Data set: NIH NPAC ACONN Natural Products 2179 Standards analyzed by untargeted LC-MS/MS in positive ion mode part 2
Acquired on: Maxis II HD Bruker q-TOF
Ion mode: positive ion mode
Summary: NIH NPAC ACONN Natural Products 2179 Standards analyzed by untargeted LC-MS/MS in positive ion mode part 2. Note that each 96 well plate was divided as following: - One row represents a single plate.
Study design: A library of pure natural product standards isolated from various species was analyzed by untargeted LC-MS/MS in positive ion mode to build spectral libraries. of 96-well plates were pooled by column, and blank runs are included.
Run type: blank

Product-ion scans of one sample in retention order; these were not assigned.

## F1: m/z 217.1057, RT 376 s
97.0066 10
102.9430 11
138.0316 10
141.9220 11
148.9305 6
151.0617 5
153.9412 10
154.9457 7
155.9293 16
169.9512 6
217.1068 100

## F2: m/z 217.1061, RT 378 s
77.0046 7
80.9458 9
110.9146 4
129.0696 11
135.9285 4
153.9380 3
158.1522 3
160.1121 5
170.0962 5
192.9701 5
213.8852 3
217.1041 100

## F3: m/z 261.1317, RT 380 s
92.9472 7
94.9433 6
119.9592 6
143.0783 5
145.0492 5
152.9845 7
170.9938 21
172.9947 6
175.9958 12
194.0131 7
212.0258 7
217.1626 5
238.8762 6
261.1328 100

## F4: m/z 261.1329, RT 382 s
109.0562 5
116.9715 6
167.0663 4
170.9958 12
174.0687 6
178.9570 4
189.0058 15
194.0137 17
206.1190 4
210.8884 8
233.8960 5
246.9070 5
251.9110 4
261.1300 100

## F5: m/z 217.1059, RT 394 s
90.9706 12
102.0108 6
118.9728 7
128.9232 7
130.9111 6
133.0620 9
135.0922 7
148.9867 5
152.0620 7
153.9468 9
154.9673 8
172.1247 5
187.0626 5
217.1057 100

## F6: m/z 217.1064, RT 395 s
80.9422 26
82.9437 16
90.9749 10
94.8998 11
128.0328 8
134.0715 7
138.0062 6
142.0817 11
153.9348 9
189.0172 12
217.1053 100

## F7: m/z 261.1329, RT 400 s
92.9480 7
128.0620 7
147.0817 6
149.0575 6
152.9826 6
164.1060 4
170.9979 18
189.0068 11
194.0140 13
210.8821 5
228.8955 11
233.8935 4
238.8793 7
261.1306 100

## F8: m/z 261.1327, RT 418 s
94.9692 6
105.0458 4
115.9648 5
121.0687 9
133.9812 4
149.0567 6
170.9978 10
179.1163 4
203.0637 5
210.8837 4
220.1734 8
232.9942 5
246.0779 5
261.1339 100

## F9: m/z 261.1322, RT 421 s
91.0561 10
96.0969 6
120.0522 6
132.0518 6
133.0623 7
135.0034 5
147.9821 7
161.0997 13
176.0045 8
189.0045 12
194.0150 14
233.8919 8
245.1545 11
261.1303 100

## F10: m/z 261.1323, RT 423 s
92.9466 7
107.0482 5
110.9572 5
116.0681 6
164.0760 5
170.9656 7
170.9965 11
171.9977 6
194.0096 5
210.8894 5
233.9019 6
237.9976 5
251.9128 5
261.1286 100

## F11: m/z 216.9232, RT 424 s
80.9486 100
112.9082 13
121.0650 22
132.9869 18
148.0212 22
151.9389 15
160.9585 22
173.0920 25

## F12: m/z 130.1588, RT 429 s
123.3808 12
130.1584 100

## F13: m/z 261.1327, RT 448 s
92.9474 8
116.9687 7
119.0837 3
132.0542 4
158.9425 4
161.1038 7
170.9966 14
189.0027 5
189.0917 6
194.0114 5
202.1418 3
228.8952 6
246.9106 3
261.1303 100

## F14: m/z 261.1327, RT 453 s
79.0207 4
105.0692 4
115.9671 5
116.9754 5
149.0639 5
152.9860 10
162.0899 5
170.9946 12
194.0154 6
210.8373 4
228.9003 10
238.0015 6
245.1526 4
261.1317 100

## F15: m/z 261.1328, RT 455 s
92.9460 5
107.0869 4
109.1016 5
136.0734 4
143.0859 4
146.0549 10
147.0800 7
161.0980 7
170.9973 13
189.0948 4
194.0097 12
217.1717 4
233.9085 4
261.1327 100

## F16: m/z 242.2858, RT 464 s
109.0706 6
130.0689 10
133.0762 5
156.0702 7
158.0827 6
158.1236 4
165.0872 7
172.1013 7
184.0751 7
201.0409 4
225.1040 4
242.2878 100

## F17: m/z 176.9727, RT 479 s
72.9342 24
88.9966 27
90.9454 20
91.0541 100
95.0069 65
95.0264 19
104.0151 46
105.0121 39
108.9998 32
116.0053 29
125.9615 27
126.9708 21
145.9971 21
150.9741 27

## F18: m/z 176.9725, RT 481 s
88.9504 21
90.9439 22
91.0512 51
95.0089 100
96.0089 29
97.0032 26
104.0005 17
104.0170 48
108.9550 22
108.9913 19
116.0057 28
119.0521 27
125.9611 20
150.9692 25

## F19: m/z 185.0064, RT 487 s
74.9356 16
78.0114 19
90.9490 55
97.0111 65
97.0331 18
100.9424 22
116.9705 100
124.9869 21
138.9566 18
141.9907 24
148.9618 31
157.0148 48
166.9373 17
174.9877 20

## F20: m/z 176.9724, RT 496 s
72.9325 29
86.9998 33
87.9894 24
91.0555 57
95.0054 100
96.0051 37
97.0004 27
105.0110 40
116.0092 33
117.0016 28
132.9594 28
147.0056 29
153.9569 27
174.9834 21

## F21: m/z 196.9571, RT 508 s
72.0804 19
84.9588 20
90.9494 50
95.0111 23
97.0081 19
106.0478 12
134.9570 67
138.9713 29
141.9899 13
150.9525 18
152.9677 100
156.9807 16
174.9705 43
176.9978 13
